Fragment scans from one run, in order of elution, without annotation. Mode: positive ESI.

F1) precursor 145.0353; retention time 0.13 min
84.9599;100
102.9704;24
120.9810;12
121.9663;16
122.0194;26

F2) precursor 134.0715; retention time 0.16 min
56.9655;5
61.9267;3
71.0013;3
74.9379;9
85.0722;3
87.0999;7
88.0216;6
92.9496;5
107.0491;4
110.9604;4
115.9640;22
127.1196;3
134.0713;100

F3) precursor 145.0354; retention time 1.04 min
84.9598;100
102.9703;25
120.9809;11
121.9662;8
122.0193;32

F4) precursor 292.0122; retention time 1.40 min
188.0710;19
205.0974;13
220.0280;7
236.0237;14
238.0395;17
264.0171;29
282.0283;100

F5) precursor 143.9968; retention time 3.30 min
56.9653;11
70.0128;14
79.0181;100
84.9598;77
88.0232;64
102.9703;19
120.0236;6
120.9809;9
121.9662;25
122.0193;21

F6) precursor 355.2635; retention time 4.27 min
55.0548;4
67.0547;5
81.0702;12
93.0698;11
95.0857;15
101.0600;5
105.0700;15
107.0857;16
109.1013;9
114.0665;3
119.0857;13
121.1015;9
123.1168;5
131.0858;4
133.1016;12
135.1167;9
145.1014;15
147.1171;10
157.1017;5
159.1169;15
161.1329;7
171.1171;5
173.1330;7
175.1481;3
185.1326;5
189.1642;4
199.1482;10
207.1384;3
213.1637;15
215.1802;3
227.1805;8
241.1963;8
245.1539;5
294.2427;6
337.2506;5
355.2664;100

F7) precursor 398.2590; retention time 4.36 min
67.0548;7
81.0698;9
84.0811;8
86.0966;7
89.8700;5
95.0857;9
109.1014;6
123.0437;11
145.1016;8
223.9450;6
317.2084;8
326.7229;7
379.2438;8
398.2587;100

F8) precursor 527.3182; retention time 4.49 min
54.9219;2
107.0862;3
109.1016;5
139.0749;4
165.8235;3
286.1272;3
463.4408;3
493.0721;3
509.3102;3
527.3206;100

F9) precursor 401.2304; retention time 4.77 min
54.9027;3
58.0659;3
70.0655;6
81.0700;7
86.0966;6
105.9104;3
107.0853;3
111.0412;3
168.9874;3
208.7583;3
209.8420;4
222.1855;5
280.1741;5
308.1684;5
365.3185;4
383.2206;6
383.3249;6
401.2310;100

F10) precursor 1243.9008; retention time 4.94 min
319.2410;4
337.2523;6
355.2635;100
356.2670;30
373.2741;52
374.2773;17
426.3222;20
427.3256;7

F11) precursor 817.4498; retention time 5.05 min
355.2634;58
373.2740;23
409.1624;100
410.1661;12

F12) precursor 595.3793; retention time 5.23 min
180.1021;100
181.1055;6
188.0709;33
205.0971;29
227.1754;7
231.7410;5
303.1686;12
319.2421;12
337.2534;25
541.3459;11
563.4521;6

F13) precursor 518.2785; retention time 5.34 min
85.0284;38
112.8726;5
198.0321;6
268.7347;6
333.2556;6
395.2258;7
413.2370;65
431.2466;100
432.2503;10
449.2586;85
450.2608;6
467.2674;75
477.2561;9
495.2654;57
496.2628;9

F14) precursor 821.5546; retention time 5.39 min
413.2665;100
414.2701;12
431.2780;19

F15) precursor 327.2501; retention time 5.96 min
62.9823;11
69.0704;8
77.9483;6
93.0701;7
129.9875;14
155.1575;8
327.2494;100

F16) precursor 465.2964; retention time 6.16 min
68.0076;6
137.0663;8
191.1043;12
270.1071;8
337.2914;8
395.3437;7
465.2987;100
